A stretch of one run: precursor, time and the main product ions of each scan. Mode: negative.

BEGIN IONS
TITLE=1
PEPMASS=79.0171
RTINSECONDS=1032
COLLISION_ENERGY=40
64.0061 100
72.7642 3
77.0140 25
79.0172 27
END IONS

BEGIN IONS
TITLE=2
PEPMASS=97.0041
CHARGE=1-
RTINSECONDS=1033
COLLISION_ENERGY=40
69.0088 23
73.0179 15
84.0168 12
97.0043 100
END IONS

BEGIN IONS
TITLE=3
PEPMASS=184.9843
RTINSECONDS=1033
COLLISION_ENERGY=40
87.8938 7
118.9927 100
120.1563 8
184.9843 27
END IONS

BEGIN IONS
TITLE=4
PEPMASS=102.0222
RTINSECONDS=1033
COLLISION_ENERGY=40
50.0029 100
65.9980 72
73.0290 77
74.0031 93
75.0835 67
94.0597 65
102.0218 83
END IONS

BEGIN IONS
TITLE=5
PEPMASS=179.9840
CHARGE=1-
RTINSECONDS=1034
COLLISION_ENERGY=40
56.3728 92
77.1433 82
89.4400 90
98.9351 76
104.7978 93
106.6108 89
177.4279 100
END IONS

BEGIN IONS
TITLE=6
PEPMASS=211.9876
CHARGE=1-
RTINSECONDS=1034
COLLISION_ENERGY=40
62.1368 84
74.1681 91
74.6950 98
87.6338 82
134.4630 100
191.1126 90
END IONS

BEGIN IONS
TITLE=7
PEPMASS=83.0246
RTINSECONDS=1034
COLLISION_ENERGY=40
66.9585 4
83.0247 100
END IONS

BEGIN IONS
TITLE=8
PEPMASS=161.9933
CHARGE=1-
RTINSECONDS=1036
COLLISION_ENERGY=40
50.7302 99
62.2008 100
79.0580 98
END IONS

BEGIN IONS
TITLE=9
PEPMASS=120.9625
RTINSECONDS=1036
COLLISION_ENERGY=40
51.0279 12
65.9981 24
74.9691 24
93.0202 23
120.9625 100
END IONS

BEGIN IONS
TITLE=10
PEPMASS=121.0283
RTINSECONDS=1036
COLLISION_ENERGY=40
54.9152 17
65.0141 44
65.9980 32
66.0092 35
74.9690 40
93.0202 24
121.0280 100
END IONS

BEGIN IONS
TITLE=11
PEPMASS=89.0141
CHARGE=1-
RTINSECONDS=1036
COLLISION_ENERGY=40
50.0028 1
62.0030 12
77.9981 1
89.0142 100
END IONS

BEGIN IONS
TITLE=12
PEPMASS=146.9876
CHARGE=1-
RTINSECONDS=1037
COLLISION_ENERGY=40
59.1524 87
66.4395 90
70.5096 85
81.0006 83
82.7702 85
101.0894 100
142.0301 78
END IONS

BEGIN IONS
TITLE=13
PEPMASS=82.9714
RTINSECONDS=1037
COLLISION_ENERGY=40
56.4151 78
58.5672 100
END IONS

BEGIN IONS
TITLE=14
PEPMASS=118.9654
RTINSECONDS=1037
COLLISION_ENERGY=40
66.0091 2
72.9720 24
91.0296 4
92.0136 3
97.9545 2
118.9655 100
END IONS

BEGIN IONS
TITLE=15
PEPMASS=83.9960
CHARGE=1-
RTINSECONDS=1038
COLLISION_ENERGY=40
50.8944 57
83.9963 100
END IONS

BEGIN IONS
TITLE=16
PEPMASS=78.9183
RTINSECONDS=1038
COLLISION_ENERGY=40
50.6263 1
53.2777 1
54.1696 1
55.6087 1
61.5193 1
64.0061 18
65.4474 1
76.0946 1
77.0141 1
78.9185 100
END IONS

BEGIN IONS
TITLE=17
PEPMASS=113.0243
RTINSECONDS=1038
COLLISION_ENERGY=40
51.6427 77
55.8200 76
59.7200 83
70.6204 82
82.3674 77
86.0037 100
END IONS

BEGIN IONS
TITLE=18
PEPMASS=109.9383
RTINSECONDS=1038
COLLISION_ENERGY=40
58.0293 20
64.0061 9
82.0293 13
83.0247 17
109.9381 100
END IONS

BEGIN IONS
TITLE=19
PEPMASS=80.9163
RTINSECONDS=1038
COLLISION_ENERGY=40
52.8756 1
64.7801 1
69.5403 1
80.9164 100
END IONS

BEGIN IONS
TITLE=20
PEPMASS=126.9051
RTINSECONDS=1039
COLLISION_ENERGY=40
50.4438 6
58.2334 7
63.8812 6
67.3301 5
78.3143 6
78.3225 6
90.4940 6
99.9258 8
126.9052 100
END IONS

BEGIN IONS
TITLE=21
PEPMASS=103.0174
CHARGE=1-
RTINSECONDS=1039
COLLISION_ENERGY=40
52.7437 19
54.0557 19
66.2551 20
71.3121 19
76.0062 32
94.3667 19
100.7038 19
103.0175 100
END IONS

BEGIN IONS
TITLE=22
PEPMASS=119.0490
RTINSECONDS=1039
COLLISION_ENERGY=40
64.0073 11
66.0089 11
72.9721 100
97.9698 12
END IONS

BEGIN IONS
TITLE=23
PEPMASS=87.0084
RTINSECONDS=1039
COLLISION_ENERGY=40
59.7177 88
82.7873 91
83.3655 73
87.0111 100
END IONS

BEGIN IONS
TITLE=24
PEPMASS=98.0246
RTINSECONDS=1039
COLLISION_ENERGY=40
53.4691 19
61.8638 26
79.5281 20
79.8148 21
81.1940 22
98.0246 100
END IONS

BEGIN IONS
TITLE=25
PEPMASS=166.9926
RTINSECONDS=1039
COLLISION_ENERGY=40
50.3964 49
67.3648 56
83.2876 54
166.9925 100
END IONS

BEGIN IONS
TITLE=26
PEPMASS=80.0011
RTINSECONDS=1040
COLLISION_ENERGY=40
64.0061 15
80.0011 100
END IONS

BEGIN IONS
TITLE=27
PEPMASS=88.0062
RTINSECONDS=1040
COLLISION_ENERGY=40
52.3019 1
53.5265 2
62.0028 2
70.1360 1
88.0064 100
END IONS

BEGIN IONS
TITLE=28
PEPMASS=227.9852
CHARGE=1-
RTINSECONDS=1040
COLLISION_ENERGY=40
113.1225 19
113.9923 100
161.9937 79
179.9849 42
207.9805 22
227.9853 24
END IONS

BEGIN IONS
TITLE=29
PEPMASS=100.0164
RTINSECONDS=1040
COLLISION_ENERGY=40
99.9257 100
100.0035 11
END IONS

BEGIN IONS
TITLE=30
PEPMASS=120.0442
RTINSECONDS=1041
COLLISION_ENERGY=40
72.9721 23
74.9688 33
93.0203 100
END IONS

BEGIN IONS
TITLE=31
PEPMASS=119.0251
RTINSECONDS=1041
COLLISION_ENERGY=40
54.4030 8
72.9721 100
END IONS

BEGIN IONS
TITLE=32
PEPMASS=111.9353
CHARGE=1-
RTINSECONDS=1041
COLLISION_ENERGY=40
73.2104 68
73.2832 61
92.9687 56
111.9354 100
END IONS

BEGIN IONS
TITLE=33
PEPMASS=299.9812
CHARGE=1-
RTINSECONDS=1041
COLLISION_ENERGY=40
56.6151 79
65.0338 100
67.5334 85
67.8812 84
88.6766 96
174.6960 89
182.6731 91
256.0478 99
END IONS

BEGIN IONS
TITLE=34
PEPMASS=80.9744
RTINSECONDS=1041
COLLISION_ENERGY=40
64.7435 85
76.1119 100
END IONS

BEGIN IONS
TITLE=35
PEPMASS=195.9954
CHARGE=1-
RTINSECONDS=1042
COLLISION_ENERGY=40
56.8193 82
90.9793 79
133.9414 100
END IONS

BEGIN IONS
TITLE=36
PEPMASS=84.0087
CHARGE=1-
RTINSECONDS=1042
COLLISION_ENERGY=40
58.3877 97
72.7305 91
78.1978 90
79.9695 100
END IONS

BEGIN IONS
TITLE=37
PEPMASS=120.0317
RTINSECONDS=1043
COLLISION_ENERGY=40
93.0206 50
120.0315 100
END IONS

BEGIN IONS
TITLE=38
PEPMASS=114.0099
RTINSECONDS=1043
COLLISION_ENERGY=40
61.7540 10
79.5309 9
94.5984 10
114.0101 100
END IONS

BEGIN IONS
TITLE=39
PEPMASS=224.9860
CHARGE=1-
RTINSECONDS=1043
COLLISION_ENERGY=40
66.4264 75
71.3731 82
76.3758 77
111.3834 77
156.6305 81
158.9944 100
201.9005 81
END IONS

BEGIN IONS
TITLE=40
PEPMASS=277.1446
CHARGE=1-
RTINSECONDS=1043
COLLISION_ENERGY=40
56.5421 84
62.3336 100
96.8826 88
103.7593 99
108.6988 87
252.5112 94
END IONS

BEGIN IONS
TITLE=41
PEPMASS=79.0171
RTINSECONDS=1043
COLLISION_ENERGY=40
51.3511 20
60.2021 22
62.5963 20
64.0060 100
70.2912 23
74.4239 21
77.0147 24
79.0171 42
END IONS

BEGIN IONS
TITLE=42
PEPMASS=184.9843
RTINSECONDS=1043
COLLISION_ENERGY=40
53.7523 7
55.7945 6
64.4135 6
91.8624 6
118.9929 100
142.5802 7
184.9851 24
END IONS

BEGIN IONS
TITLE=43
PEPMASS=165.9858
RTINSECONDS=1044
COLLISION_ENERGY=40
55.5426 70
58.2072 73
58.5604 69
79.8548 74
92.0818 75
95.9275 100
99.5353 73
109.2722 80
121.2372 71
END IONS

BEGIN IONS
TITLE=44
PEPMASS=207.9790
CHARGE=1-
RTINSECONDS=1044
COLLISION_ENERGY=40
51.9173 85
60.3125 89
80.7977 85
105.4016 91
147.8561 100
207.9800 92
END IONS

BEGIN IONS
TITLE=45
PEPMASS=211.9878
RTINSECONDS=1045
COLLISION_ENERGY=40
85.0882 96
117.1275 86
119.9608 100
134.9890 86
142.1629 95
173.0545 92
203.8230 88
END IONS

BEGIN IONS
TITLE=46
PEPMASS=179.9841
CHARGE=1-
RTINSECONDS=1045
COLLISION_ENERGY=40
66.2834 78
66.4062 83
75.3383 83
77.7524 100
107.4837 86
END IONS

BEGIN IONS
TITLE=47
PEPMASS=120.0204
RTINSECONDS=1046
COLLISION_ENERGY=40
60.9848 52
74.9690 48
91.0065 50
93.0205 100
END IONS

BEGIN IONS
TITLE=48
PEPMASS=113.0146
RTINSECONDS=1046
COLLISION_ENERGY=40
110.1852 100
END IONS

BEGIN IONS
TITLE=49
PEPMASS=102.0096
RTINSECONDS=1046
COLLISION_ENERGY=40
50.3979 24
57.4415 25
70.1378 23
81.9208 23
83.9124 22
89.2021 27
99.9258 100
END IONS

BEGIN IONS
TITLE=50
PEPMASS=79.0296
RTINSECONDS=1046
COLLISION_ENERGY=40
54.6879 17
55.2520 14
57.4006 14
62.1075 16
64.0060 72
79.0297 100
END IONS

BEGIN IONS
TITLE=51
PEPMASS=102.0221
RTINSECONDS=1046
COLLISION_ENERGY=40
64.1059 17
99.9257 100
END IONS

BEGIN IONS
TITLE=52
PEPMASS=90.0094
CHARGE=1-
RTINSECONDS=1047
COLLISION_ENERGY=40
53.9811 1
62.0030 2
71.0910 1
90.0094 100
END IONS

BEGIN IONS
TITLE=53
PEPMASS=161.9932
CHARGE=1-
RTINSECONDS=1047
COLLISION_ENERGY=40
59.6954 44
82.8428 47
96.9900 50
101.1298 46
161.9937 100
END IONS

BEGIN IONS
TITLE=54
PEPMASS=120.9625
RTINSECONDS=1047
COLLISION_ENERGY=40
74.9690 11
76.9897 8
93.0205 10
117.0155 7
118.0001 7
120.9625 100
END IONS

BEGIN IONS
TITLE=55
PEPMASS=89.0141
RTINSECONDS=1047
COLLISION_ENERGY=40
62.0030 13
89.0142 100
END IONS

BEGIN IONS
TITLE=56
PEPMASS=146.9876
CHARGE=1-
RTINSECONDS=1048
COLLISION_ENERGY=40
63.7112 76
77.6133 85
78.5076 91
81.1089 98
96.5848 78
100.6594 100
END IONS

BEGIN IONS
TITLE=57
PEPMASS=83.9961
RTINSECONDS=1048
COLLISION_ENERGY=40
58.4619 100
END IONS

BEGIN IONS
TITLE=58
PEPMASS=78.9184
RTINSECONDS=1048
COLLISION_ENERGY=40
62.5188 1
64.0060 10
70.0992 1
78.9185 100
END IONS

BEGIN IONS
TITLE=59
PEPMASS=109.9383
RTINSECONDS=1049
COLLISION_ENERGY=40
50.0641 8
60.2879 10
73.4411 8
75.0798 8
80.6973 8
86.6298 8
94.4641 7
106.2255 7
109.9381 100
END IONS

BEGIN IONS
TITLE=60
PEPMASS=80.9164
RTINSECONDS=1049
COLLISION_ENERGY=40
52.5189 1
60.3926 1
64.4599 1
80.9164 100
END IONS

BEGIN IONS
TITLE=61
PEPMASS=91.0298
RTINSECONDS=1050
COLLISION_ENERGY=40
50.0029 19
65.0139 29
91.0300 100
END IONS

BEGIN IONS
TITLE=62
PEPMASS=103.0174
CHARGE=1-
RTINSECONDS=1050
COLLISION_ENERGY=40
58.6651 37
91.5167 38
103.0176 100
END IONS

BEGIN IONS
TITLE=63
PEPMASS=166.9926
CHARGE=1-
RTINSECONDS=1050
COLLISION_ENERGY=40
53.6379 52
63.6411 60
70.2514 46
80.7957 48
111.9975 47
166.9926 100
END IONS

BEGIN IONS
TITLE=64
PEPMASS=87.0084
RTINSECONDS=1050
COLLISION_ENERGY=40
50.3225 72
65.5913 97
68.6033 74
87.0088 100
END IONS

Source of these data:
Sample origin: Canis lupus familiaris
MS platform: Thermo Q Exactive Orbitrap
Material: serum
Sample: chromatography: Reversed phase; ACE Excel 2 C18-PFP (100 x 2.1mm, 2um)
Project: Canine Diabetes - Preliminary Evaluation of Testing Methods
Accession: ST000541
